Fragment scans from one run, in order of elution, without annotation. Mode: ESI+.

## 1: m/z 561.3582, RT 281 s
192.8792|0.08 200.9875|0.08 203.1790|0.09 209.0281|0.08 215.9447|0.08 263.9780|0.10 265.1656|0.09 385.4213|0.08 407.8960|0.09 411.2249|0.08 415.8476|0.11 418.7066|0.08 429.0597|0.08 509.2986|0.10 518.2161|0.09 540.1474|0.15 553.9750|0.09 561.3599|1.00

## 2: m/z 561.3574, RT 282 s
98.9827|0.09 135.1207|0.09 163.1477|0.09 172.9364|0.09 183.0014|0.10 257.0997|0.10 285.1218|0.09 295.0066|0.09 312.1340|0.11 340.7549|0.11 364.1287|0.21 421.0439|0.09 429.9996|0.11 431.1992|0.10 491.4701|0.10 500.0425|0.12 541.8013|0.11 561.3650|1.00

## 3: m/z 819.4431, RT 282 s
97.0232|0.04 127.0767|0.04 161.1320|0.05 181.0095|0.06 269.0623|0.09 299.0717|0.05 323.8629|0.05 343.0601|0.07 351.1888|0.04 361.0713|0.50 378.9143|0.06 379.0935|0.06 413.2431|0.05 455.2049|0.04 473.1027|0.06 535.3792|0.04 817.4376|0.05 819.4518|1.00

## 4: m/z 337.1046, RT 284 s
99.9875|0.04 112.0813|0.03 158.0544|0.03 186.9427|0.02 190.9539|0.03 203.0135|0.03 207.9748|0.03 220.9541|0.04 231.0507|0.03 246.9152|0.03 250.9357|0.02 264.2399|0.03 274.9451|0.03 278.0246|0.02 292.9253|0.03 321.6933|0.03 335.1845|0.02 337.1028|1.00

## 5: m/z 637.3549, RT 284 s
86.0947|0.35 120.0819|0.12 146.0596|0.42 147.0475|0.10 147.0696|0.09 170.1568|0.12 198.1480|0.23 231.1484|0.23 256.9752|0.15 259.1433|0.34 275.1404|0.16 343.1945|0.10 395.1969|0.16 440.2142|1.00 441.2251|0.32 512.2277|0.10 635.3396|0.16 637.3644|0.58

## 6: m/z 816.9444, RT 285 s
139.1122|0.08 175.1526|0.11 185.0470|0.12 198.1248|0.08 281.0611|0.13 299.0720|0.26 361.0738|1.00 362.0858|0.16 423.3786|0.11 499.1862|0.09 657.3900|0.16 722.0398|0.08 734.6087|0.08 735.0634|0.11 746.8610|0.08 770.2590|0.09 792.3124|0.08 816.9550|0.26

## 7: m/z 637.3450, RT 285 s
89.0616|0.18 118.0671|0.10 120.0793|0.11 146.0577|0.28 176.0725|0.10 196.1322|0.09 201.0294|0.10 243.0310|0.10 259.1433|0.25 343.1078|0.10 343.1967|0.14 357.2708|0.10 440.2189|1.00 441.2194|0.21 456.2802|0.12 495.9894|0.10 588.8053|0.10 635.3339|0.11

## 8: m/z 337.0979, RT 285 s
121.0999|0.39 137.0927|0.49 159.0048|0.63 180.0989|0.95 186.0952|0.61 203.1380|0.59 219.8373|0.63 239.1872|0.68 240.9363|0.68 242.1303|0.56 261.0131|0.59 296.9736|1.00 303.0412|0.73 313.2085|0.54 314.0893|0.85 317.1552|0.71

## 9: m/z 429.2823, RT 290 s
112.0828|0.07 143.0851|0.06 177.1656|0.05 182.9993|0.05 195.9930|0.05 197.1311|0.06 199.0903|0.05 225.9300|0.05 232.9530|0.05 250.8633|0.05 255.2499|0.06 316.1592|0.05 337.0318|0.05 383.0711|0.05 387.2255|0.09 413.3048|0.08 424.4273|0.06 429.2795|1.00

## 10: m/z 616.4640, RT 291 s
142.9390|0.33 165.9458|0.34 195.9571|0.38 247.9321|0.37 260.9326|0.32 265.9393|0.33 266.9362|0.31 268.9229|0.42 290.9319|0.59 432.2486|0.38 455.9801|0.33 475.9901|0.34 479.1295|0.38 511.2049|1.00 529.2215|0.42 536.2538|0.33 558.0247|0.82 616.4562|0.82

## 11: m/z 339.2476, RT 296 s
125.0335|0.06 136.9960|0.06 151.1348|0.06 173.0137|0.06 177.9668|0.06 179.0231|0.06 209.1101|0.05 212.9898|0.05 227.0839|0.05 233.0969|0.05 275.8967|0.04 287.1469|0.05 287.9267|0.07 315.0154|0.05 321.1641|0.06 323.2325|0.06 337.1003|1.00 339.2520|0.29

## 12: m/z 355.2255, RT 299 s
112.1162|0.15 155.0632|0.18 178.8889|0.14 183.0825|0.15 199.1484|0.19 228.0724|0.14 257.2051|0.14 292.2224|0.14 297.9214|0.15 298.1522|0.18 307.9079|0.14 326.1638|0.29 329.0378|0.23 338.1800|0.31 340.2498|0.14 342.1930|1.00 343.1965|0.24 353.2645|0.20

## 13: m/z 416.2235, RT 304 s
117.9977|0.06 119.0855|1.00 120.0848|0.21 135.0810|0.12 191.1352|0.07 229.9208|0.10 231.0562|0.07 273.1456|0.06 276.1945|0.08 277.2266|0.06 281.1434|0.14 307.3762|0.07 319.0230|0.07 335.8077|0.08 363.6550|0.06 368.9643|0.10 381.0249|0.08 414.2510|0.07

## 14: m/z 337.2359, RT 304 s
104.0229|0.38 116.9820|0.31 124.0827|0.30 137.0065|0.27 200.1522|0.24 254.1510|0.29 268.9011|0.26 274.1032|0.40 276.2040|0.24 278.1049|0.29 279.1046|0.26 289.0280|0.26 300.2014|0.29 320.9182|0.23 331.2112|0.23 331.9661|0.29 335.2773|0.25 337.2339|1.00

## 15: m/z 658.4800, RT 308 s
78.0584|0.08 99.0798|0.19 115.0747|0.08 117.0923|0.53 175.1073|0.09 175.1337|1.00 233.1685|0.42 279.9545|0.09 291.2168|0.15 292.2361|0.10 335.8332|0.09 408.3277|0.10 431.2533|0.10 466.2272|0.13 549.0220|0.09 579.9172|0.10 611.0991|0.09 635.0748|0.09

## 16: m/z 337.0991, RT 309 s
137.0283|0.38 152.1003|0.43 180.1003|0.43 180.9446|0.38 213.9176|0.38 214.0804|0.57 217.0412|0.45 248.8991|1.00 250.9358|0.43 273.0146|0.51 274.9150|0.45 277.1806|0.60 278.8856|0.45 293.9797|0.72 296.0266|0.55 296.9361|0.38 312.9043|0.43 335.2103|0.72

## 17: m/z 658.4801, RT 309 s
117.0920|1.00 172.0717|0.11 175.1072|0.11 175.1310|0.38 176.1346|0.29 232.9648|0.10 233.1754|0.44 241.0760|0.11 291.2150|0.22 329.9827|0.12 349.2575|0.24 353.2536|0.10 361.0332|0.10 514.1553|0.11 533.7531|0.16 572.3887|0.11 647.2473|0.10 655.6815|0.10

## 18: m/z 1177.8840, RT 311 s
175.1481|0.02 195.1353|0.02 215.1813|0.02 221.1527|0.01 247.1680|0.01 275.1998|0.02 339.2689|0.03 357.2788|1.00 358.2821|0.26 359.2824|0.03 375.2892|0.11 376.2930|0.04 393.2984|0.02 749.5735|0.02 767.5848|0.02 785.5913|0.35 786.5959|0.18 787.5974|0.06

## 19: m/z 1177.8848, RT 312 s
195.1434|0.03 201.1639|0.03 215.1835|0.02 249.1890|0.02 275.1993|0.02 321.2584|0.02 339.2708|0.04 357.2784|1.00 358.2822|0.21 359.2877|0.03 375.2931|0.08 376.2909|0.03 749.5728|0.02 767.5891|0.02 785.4874|0.03 785.5897|0.32 786.5981|0.20 787.6104|0.05

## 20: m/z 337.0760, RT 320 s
99.0791|0.34 149.1264|0.37 151.0720|0.39 186.0389|0.76 200.8948|0.45 231.0744|0.34 232.9826|0.34 243.0712|0.34 271.0721|0.53 279.0649|0.44 291.9849|0.60 292.9657|0.37 305.1244|0.60 308.9035|0.34 330.2142|0.37 331.1972|0.52 334.1395|0.35 335.2144|1.00

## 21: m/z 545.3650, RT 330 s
118.0329|0.08 187.1077|0.11 227.1085|0.08 337.1024|0.08 402.9927|0.08 419.0935|0.10 444.9372|0.11 457.0433|0.11 465.7636|0.08 467.1542|0.12 484.5299|0.08 494.2554|0.09 503.3305|0.09 517.1164|0.09 542.2828|0.09 542.7708|0.09 543.2931|0.15 545.3663|1.00

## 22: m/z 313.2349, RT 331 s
120.0092|0.08 127.1441|0.08 137.1324|0.07 144.0681|0.06 149.0607|0.55 187.1153|0.07 210.9212|0.06 227.0597|0.07 245.0635|0.08 266.9115|0.14 271.2819|0.08 273.9375|0.08 279.1122|0.11 281.9899|0.06 285.9358|0.06 294.1965|0.10 309.1878|0.08 313.2343|1.00

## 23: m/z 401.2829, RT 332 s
85.1008|0.04 115.9592|0.05 151.0071|0.05 169.2035|0.06 211.0731|0.07 215.0308|0.06 231.1457|0.06 235.1645|0.04 308.0319|0.04 326.8793|0.05 337.0350|0.05 340.2958|0.07 383.2633|0.04 383.3380|0.07 384.2562|0.07 388.9585|0.05 397.3760|0.11 401.2885|1.00

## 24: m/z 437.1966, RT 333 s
144.1061|0.05 149.0112|0.05 207.1139|0.04 268.2632|0.19 270.2548|0.04 297.2446|0.10 299.2580|1.00 300.2654|0.07 340.1112|0.05 363.1856|0.04 364.1526|0.05 374.2209|0.04 379.2257|0.08 416.3381|0.04 422.2678|0.08 430.7235|0.05 435.1716|0.05 437.1939|0.28

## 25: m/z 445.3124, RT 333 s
110.1081|0.11 150.0223|0.08 165.0848|0.13 248.9556|0.09 259.1726|0.08 260.9431|0.08 282.8504|0.07 289.0413|0.07 291.9703|0.09 337.1111|0.09 365.1400|0.07 369.0344|0.07 381.2830|0.09 383.4714|0.07 420.2084|0.09 428.2576|0.09 430.3442|0.08 445.3094|1.00

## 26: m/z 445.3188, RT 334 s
95.0855|0.57 158.9697|1.00 208.0821|0.73 214.9206|0.57 285.0797|0.68 306.1375|0.97 307.1603|0.81 313.2830|0.73 356.1149|0.70 372.0749|0.65 380.9106|0.89 387.2407|0.65 410.4820|0.70 412.2920|0.59 419.1698|0.65 424.1854|0.78 429.1960|0.70 443.2831|0.76

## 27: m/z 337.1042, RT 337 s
117.9589|0.07 164.8712|0.04 188.9968|0.03 269.2048|0.04 269.8665|0.04 279.0904|0.04 297.1675|0.04 308.8983|0.05 313.0654|0.05 313.2055|0.04 333.2508|0.03 335.1294|0.05 337.1039|1.00

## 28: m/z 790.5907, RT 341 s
99.0806|0.29 117.0912|0.91 138.0560|0.26 150.1404|0.29 172.9520|0.30 184.0720|0.31 233.1332|0.25 233.1767|0.79 307.3066|0.25 344.9586|0.30 498.5512|0.31 629.0901|0.37 679.4645|0.36 688.7851|0.33 751.9718|0.46 773.5913|0.35 787.6529|0.32 790.5909|1.00

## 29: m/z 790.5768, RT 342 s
101.0982|0.52 171.0336|0.42 184.0706|0.53 198.8996|0.35 250.0779|0.27 269.9287|0.39 287.1738|0.30 317.1730|0.27 383.0042|0.31 497.0642|0.32 513.1379|0.29 572.3636|0.29 624.0198|0.32 709.0939|0.32 723.5679|0.30 753.0427|0.31 764.7699|0.34 790.5842|1.00

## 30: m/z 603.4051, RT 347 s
81.0702|0.09 161.1225|0.09 190.0831|0.09 191.1993|0.10 206.1052|0.10 243.1227|0.09 313.2890|0.14 341.3000|0.30 342.2993|0.11 477.9975|0.09 527.0621|0.09 539.2776|0.19 540.2744|0.17 543.2693|0.10 558.2909|0.15 598.3036|0.09 601.1559|0.09 603.4063|1.00

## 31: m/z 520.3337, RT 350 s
104.1070|0.37 142.0260|0.09 166.0602|0.08 184.0719|1.00 209.0014|0.10 224.9534|0.11 259.1071|0.09 304.9479|0.09 337.0961|0.11 357.1838|0.12 431.0525|0.12 479.3389|0.09 500.2154|0.09 503.2519|0.08 503.7010|0.08 513.2209|0.08 517.0438|0.09 518.3597|0.15

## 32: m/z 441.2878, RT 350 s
85.1018|0.07 150.8948|0.06 159.1159|0.06 184.0920|0.06 207.2074|0.06 268.2666|0.19 299.2589|1.00 300.2629|0.10 317.2054|0.06 324.6624|0.06 325.2397|0.06 379.1971|0.06 399.0312|0.06 406.4450|0.07 422.2654|0.38 433.8785|0.12 438.7846|0.07 439.1887|0.07

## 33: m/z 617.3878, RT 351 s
188.0922|0.25 219.2117|0.27 243.9394|0.31 245.9423|0.33 274.9336|0.28 277.0897|0.22 287.9517|0.30 289.9394|0.25 313.2739|0.49 393.9675|0.34 477.9932|0.32 532.3051|0.30 533.3067|0.21 540.0009|0.73 558.0186|0.60 580.3254|0.53 598.3363|0.45 617.3798|1.00

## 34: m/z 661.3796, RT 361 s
97.1034|0.09 129.9899|0.07 136.0635|0.07 271.0776|0.06 306.2899|0.07 317.8876|0.06 336.6573|0.07 344.1900|0.07 377.0461|0.06 408.8726|0.06 439.2883|0.06 460.1431|0.07 468.5689|0.06 495.1410|0.10 557.3199|0.06 606.0873|0.08 606.9160|0.07 661.3765|1.00

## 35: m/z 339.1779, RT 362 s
85.0282|0.07 95.0832|0.05 121.0949|0.07 139.1101|0.08 157.0229|0.05 177.0159|0.06 211.0640|0.04 228.9158|0.05 258.1350|0.05 271.9484|0.10 272.0884|0.05 308.8746|0.05 314.7286|0.06 327.6524|0.06 337.0294|0.06 337.1006|1.00 337.2056|0.05 339.1757|0.20

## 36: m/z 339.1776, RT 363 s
83.0890|0.12 139.1559|0.08 157.0150|0.08 163.0773|0.09 168.0779|0.09 208.9990|0.08 226.9680|0.08 236.9637|0.07 236.9941|0.06 258.1493|0.07 261.0385|0.06 269.9401|0.07 288.1254|0.08 294.2809|0.07 315.2275|0.07 319.2105|0.09 337.1080|1.00 339.1765|0.16

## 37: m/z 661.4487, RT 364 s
102.0734|0.10 160.0186|0.08 210.9676|0.09 258.1541|0.07 279.0760|0.09 364.9201|0.08 382.1743|0.10 441.1991|0.09 456.2300|0.14 459.1355|0.16 462.0459|0.10 499.2603|0.14 516.1796|0.08 541.7774|0.09 570.1936|0.09 622.1017|0.09 630.9808|0.09 661.4564|1.00

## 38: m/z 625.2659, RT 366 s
245.9381|0.04 246.9205|0.04 267.9420|0.03 269.9351|0.03 274.9332|0.03 287.9476|0.03 309.9509|0.03 331.9565|0.04 351.9548|0.03 393.9732|0.04 413.9825|0.03 475.9975|0.03 477.9874|0.02 540.0032|0.12 552.2390|0.02 622.0293|1.00 623.0352|0.18 625.2664|0.07

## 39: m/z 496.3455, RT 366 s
86.0895|0.05 104.1071|0.20 105.1085|0.12 133.0845|0.05 136.9261|0.05 153.1068|0.05 184.0729|0.74 185.0760|0.07 208.1181|0.05 226.0711|0.06 313.2752|0.10 348.1892|0.11 363.1310|0.05 437.1850|0.08 451.0505|0.05 455.2381|0.06 481.3745|0.08 496.3409|1.00

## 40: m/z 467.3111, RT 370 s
122.1004|0.09 168.0351|0.07 195.0291|0.11 225.0994|0.06 294.3084|0.09 309.2351|0.07 325.1722|0.08 327.2715|0.09 327.2904|0.12 329.9151|0.08 361.9969|0.07 395.9532|0.07 409.0836|0.07 435.7368|0.09 464.2977|0.09 464.7761|0.06 465.6596|0.07 467.3126|1.00

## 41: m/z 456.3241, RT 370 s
117.0902|0.04 141.9704|0.03 186.1215|0.04 215.1415|0.04 282.2778|0.19 313.2236|0.05 313.2758|1.00 314.2794|0.30 315.2886|0.04 384.0090|0.04 388.0294|0.03 390.4636|0.03 393.2320|0.05 398.2086|0.04 436.2725|0.18 437.2884|0.11 454.2339|0.05 454.2958|0.50

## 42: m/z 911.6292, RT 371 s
95.0135|0.05 117.0882|0.05 181.0563|0.05 184.0761|0.04 380.1521|0.05 430.9398|0.04 454.3035|0.07 465.7396|0.07 554.2672|0.06 608.9410|0.06 631.7002|0.05 655.5441|0.05 741.5978|0.06 807.4367|0.05 815.0328|0.04 868.9602|0.05 874.0927|0.04 911.6295|1.00

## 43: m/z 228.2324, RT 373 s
88.0735|0.04 97.9895|0.05 116.0063|0.07 119.1030|0.10 130.1207|0.07 137.1102|0.06 165.0310|0.07 165.0888|0.07 167.0830|0.06 180.0184|0.10 191.1760|0.08 204.9617|0.06 212.9245|0.08 228.2348|1.00

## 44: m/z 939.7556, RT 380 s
321.2115|0.09 322.2134|0.02 339.2219|0.39 340.2237|0.08 345.2389|0.16 346.2418|0.01 357.2324|0.46 358.2363|0.06 359.2375|0.02 375.2429|0.23 376.2459|0.04 639.3779|0.02 639.4893|1.00 640.4923|0.43 641.4910|0.10 642.4960|0.02 643.4794|0.01 645.5045|0.01

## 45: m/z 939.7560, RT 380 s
321.2106|0.10 322.2138|0.02 339.2213|0.38 340.2245|0.06 345.2387|0.11 357.2320|0.47 358.2372|0.07 359.2327|0.01 361.2255|0.01 375.2427|0.22 376.2455|0.03 380.2420|0.01 639.4877|1.00 640.3867|0.01 640.4912|0.41 641.4949|0.08 642.4904|0.01 643.4849|0.02

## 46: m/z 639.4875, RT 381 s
110.9739|0.03 132.9865|0.04 139.1123|0.03 220.0313|0.03 241.0016|0.03 250.1379|0.04 292.1108|0.03 320.1395|0.03 321.2101|0.08 337.1079|0.09 339.2194|0.83 339.4182|0.04 340.2220|0.18 357.2351|0.58 358.2318|0.20 375.2397|0.28 376.2345|0.08 639.4878|1.00

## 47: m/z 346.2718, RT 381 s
76.0411|0.05 83.0795|0.05 107.0927|0.05 124.0191|0.03 131.0819|0.03 181.0585|0.06 204.1395|0.05 207.2251|0.05 263.0667|0.05 267.9079|0.06 280.2361|0.04 305.2371|0.05 308.2760|0.07 315.1006|0.04 326.2618|0.04 327.2772|0.04 331.1385|0.05 346.2703|1.00

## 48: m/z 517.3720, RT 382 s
104.1058|0.08 136.1198|0.05 164.0150|0.04 182.0764|0.04 184.0739|0.14 211.0801|0.06 214.9901|0.05 261.2248|0.05 276.9465|0.04 299.0980|0.06 307.0191|0.04 337.0995|0.04 344.1396|0.04 459.2502|0.08 479.2434|0.06 502.3841|0.05 508.0323|0.04 517.3758|1.00

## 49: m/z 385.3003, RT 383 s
84.9603|0.58 85.0206|0.31 134.1058|0.61 159.1190|0.39 175.1434|0.34 191.1835|0.36 209.1918|0.54 234.0955|0.37 259.0434|0.37 324.2880|0.42 324.8997|0.42 339.2259|0.55 339.2667|0.87 345.2290|0.45 357.2276|1.00 363.0522|0.36 367.2785|0.33 383.2591|0.43

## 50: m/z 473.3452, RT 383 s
117.0907|0.07 117.9918|0.11 147.1108|0.05 157.1080|0.06 167.0315|0.04 175.1319|0.07 243.0522|0.05 267.2153|0.04 313.2822|0.05 318.6765|0.09 348.9995|0.05 397.1782|0.05 411.6866|0.05 415.2292|0.05 426.9973|0.04 429.2430|0.09 433.2466|0.06 473.3462|1.00

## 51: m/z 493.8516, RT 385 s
81.0250|0.15 86.0916|0.12 104.1061|0.24 113.0015|0.12 116.0732|0.13 124.0753|0.11 125.0032|0.17 155.0134|0.12 184.0740|1.00 274.9656|0.10 322.2825|0.12 354.3107|0.18 373.0299|0.12 389.2972|0.19 435.1851|0.11 444.8595|0.18 445.4476|0.14 448.2437|0.11

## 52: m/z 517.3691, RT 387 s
148.0975|0.06 184.0733|0.08 184.8772|0.04 185.9400|0.04 201.0477|0.06 215.9937|0.04 271.2549|0.05 278.9956|0.04 321.0420|0.04 333.6624|0.07 355.1875|0.04 370.6584|0.08 418.1581|0.07 429.4057|0.06 459.4333|0.05 471.2117|0.04 473.3175|0.05 517.3733|1.00

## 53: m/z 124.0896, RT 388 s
84.9583|1.00 115.9701|0.36

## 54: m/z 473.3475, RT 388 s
120.0894|0.04 130.0862|0.05 137.1049|0.07 140.0640|0.04 174.0330|0.05 175.1342|0.05 220.9683|0.05 234.1808|0.05 243.1535|0.05 275.1133|0.05 275.9737|0.04 312.3023|0.04 417.1996|0.05 422.7993|0.04 436.3875|0.04 448.1135|0.04 470.3369|0.07 473.3468|1.00

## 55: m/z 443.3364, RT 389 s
79.0511|0.08 121.0991|0.17 137.1380|0.09 149.1307|0.16 165.0517|0.10 168.1418|0.09 175.1423|0.08 190.1681|0.15 204.9415|0.08 207.1763|0.09 221.1863|0.18 227.1871|0.08 262.8405|0.15 382.3158|0.08 423.3615|0.10 441.3122|0.15 441.3708|0.15 443.3317|1.00

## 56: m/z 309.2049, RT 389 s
126.0269|0.07 135.9455|0.07 161.1298|0.06 246.1541|0.10 254.0425|0.09 263.0434|0.08 266.9418|0.09 301.1678|0.06 302.1850|0.08 307.1482|0.05 307.2292|0.06 307.3161|0.09 309.2037|1.00

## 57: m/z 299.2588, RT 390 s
84.0797|0.10 97.1021|0.18 101.0615|0.08 105.0741|0.09 109.0973|0.14 111.0815|0.09 111.1161|0.13 123.1190|0.12 125.1000|0.08 142.1334|0.09 149.1344|0.10 263.2319|0.22 280.1381|0.09 281.2398|0.13 282.2694|0.13 283.2936|0.10 297.2429|0.16 299.2609|1.00

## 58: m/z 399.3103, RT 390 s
85.0287|0.11 123.1162|0.05 143.0113|0.07 254.2872|0.06 299.1894|0.06 308.8957|0.05 311.2964|0.06 317.1948|0.06 317.8877|0.07 319.7774|0.06 335.2052|0.06 351.7218|0.09 353.1024|0.05 369.0611|0.07 383.2460|0.06 391.1842|0.06 397.2877|0.08 399.3075|1.00

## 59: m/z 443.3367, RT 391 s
80.9495|0.04 126.0541|0.04 135.1161|0.04 165.0951|0.10 179.0905|0.04 217.9901|0.05 233.1924|0.05 257.0903|0.05 339.2437|0.04 345.0773|0.06 346.0871|0.04 377.0508|0.04 390.0681|0.04 414.0681|0.05 423.3585|0.06 431.3154|0.04 441.3526|0.08 443.3328|1.00

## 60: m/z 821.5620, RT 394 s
129.0572|0.07 184.0757|0.08 186.0849|0.07 290.9441|0.06 324.0443|0.07 356.2772|0.07 381.9735|0.06 392.8117|0.07 413.2465|0.10 413.2688|0.10 448.2854|0.08 481.4557|0.08 560.5061|0.07 615.2526|0.07 749.8258|0.10 817.6056|0.11 818.5046|0.07 821.5596|1.00

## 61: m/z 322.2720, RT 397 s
88.0396|0.07 128.9687|0.05 151.0783|0.05 157.9919|0.07 163.0871|0.07 165.0906|0.08 203.0251|0.07 282.9297|0.07 322.2697|1.00

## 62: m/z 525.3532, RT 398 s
106.0528|0.11 117.0926|0.13 123.0823|0.07 133.0836|0.09 173.0213|0.07 184.0732|0.13 292.9737|0.07 327.1992|0.07 332.2083|0.08 339.2964|0.19 341.3048|0.25 384.1998|0.07 387.9346|0.07 421.2710|0.07 474.0233|0.08 509.4022|0.08 522.3700|0.11 525.3554|1.00

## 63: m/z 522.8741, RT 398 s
79.0530|0.53 117.0896|0.51 184.0713|0.61 187.1295|0.55 215.1489|0.55 216.0965|0.49 229.0384|0.67 235.0340|0.55 252.1949|0.59 263.9588|0.49 282.0300|0.63 296.2348|0.65 325.8472|0.45 332.2009|0.49 339.2880|0.67 341.3150|1.00 401.2469|0.47 509.3955|0.73

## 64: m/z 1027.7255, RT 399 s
140.0726|0.07 234.0210|0.07 303.0903|0.07 334.1547|0.07 339.9720|0.10 341.3269|0.09 399.0878|0.09 485.0628|0.08 606.7814|0.08 637.3936|0.07 781.4763|0.07 795.5071|0.08 838.6660|0.13 839.1510|0.10 952.0107|0.08 970.1817|0.07 1025.0771|0.08 1027.7180|1.00

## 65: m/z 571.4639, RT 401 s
89.0594|0.36 101.0576|0.10 133.0859|0.52 177.1178|0.09 269.1892|0.11 283.1816|0.19 284.9920|0.11 313.2729|0.18 365.3019|0.10 371.1331|0.11 371.2268|1.00 393.2111|0.14 397.3816|0.10 495.5376|0.10 517.3168|0.09 533.3048|0.13 553.4371|0.15 569.2905|0.14

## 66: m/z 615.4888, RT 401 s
89.0588|0.54 133.0819|1.00 165.1292|0.71 178.1151|0.80 188.0656|0.59 189.1020|0.93 225.9322|0.63 241.9495|0.56 252.0870|0.51 288.1906|0.59 311.9519|0.59 370.2738|0.59 415.2649|0.51 416.2531|0.51 453.2264|0.54 511.1393|0.68 549.0026|0.78 551.1719|0.54

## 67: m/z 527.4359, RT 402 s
89.0604|0.28 133.0900|0.45 177.1139|0.14 319.1125|0.10 327.2062|1.00 328.2033|0.30 339.2885|0.12 341.3145|0.29 342.3121|0.14 347.0698|0.08 355.3125|0.11 421.2761|0.09 508.3108|0.10 509.4108|0.17 510.0593|0.10 510.4162|0.20 525.3628|0.39 525.8488|0.44

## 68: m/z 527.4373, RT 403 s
80.0427|0.21 88.0392|0.25 133.0860|0.56 155.0092|0.18 173.0204|0.23 177.1134|0.43 184.0765|0.25 221.1398|0.19 327.2033|1.00 328.2119|0.28 341.3070|0.27 342.3428|0.19 492.0677|0.20 509.4187|0.43 524.3691|0.26 524.8621|0.20 525.3522|0.80 525.8480|0.34

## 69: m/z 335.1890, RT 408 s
151.0950|1.00 167.1040|0.41 168.0210|0.57 168.9776|0.75 181.0630|0.39 205.0246|0.73 222.0901|0.59 233.2222|0.95 234.9200|0.61 252.9673|0.43 279.1142|0.64 293.1177|0.61 316.9396|0.73 328.2168|0.59 333.1303|0.48 333.1608|0.55

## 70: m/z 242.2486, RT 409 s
139.0036|0.06 172.9765|0.07 180.1728|0.09 183.1015|0.08 197.0136|0.09 242.2504|1.00

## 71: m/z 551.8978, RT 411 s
99.0820|1.00 113.0573|0.72 117.0944|0.77 137.0598|0.60 144.1021|0.63 152.0968|0.77 173.0829|0.70 186.1163|0.72 215.1492|0.56 226.9465|0.54 237.2176|0.54 303.1806|0.84 373.3947|0.54 470.9417|0.60 483.3546|0.56 543.3980|0.65 549.2929|0.60 550.3663|0.63

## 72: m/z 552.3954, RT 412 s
100.0753|0.50 117.0909|1.00 155.0627|0.39 175.1306|0.89 186.1276|0.48 233.1691|0.38 292.2159|0.39 310.1960|0.41 312.0942|0.45 369.3335|0.36 402.0258|0.50 452.3668|0.41 454.8726|0.39 464.9271|0.36 487.3079|0.58 490.4299|0.41 531.2404|0.69 544.3950|0.38

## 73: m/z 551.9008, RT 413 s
89.0572|0.56 118.0977|0.44 140.0690|1.00 167.0732|0.46 176.1381|0.46 214.0051|0.54 215.1527|0.54 319.9414|0.44 332.1513|0.44 336.3276|0.50 342.1300|0.60 363.1442|0.56 421.0859|0.67 431.9063|0.50 458.0964|0.60 491.1711|0.52 507.2121|0.77 549.3083|0.75

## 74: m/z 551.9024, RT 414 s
140.0711|0.68 179.0575|0.66 183.0662|0.51 184.0715|0.71 184.1080|0.51 262.1366|0.78 314.1560|0.59 358.2206|0.59 364.8928|0.66 367.9020|0.46 371.2552|0.63 380.3450|0.61 448.2887|0.49 530.4890|0.61 535.0596|0.61 543.3823|0.68 544.8398|0.73 550.2935|1.00

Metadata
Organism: Homo sapiens
Mass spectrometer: impact
This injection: material: feces; method: C18 reverse phase, ESI positive, Maxis Impact HD; time: day 18; clinical group: healthy; extract: ethanol-water (9:1)
Title: Malawi Legume Study
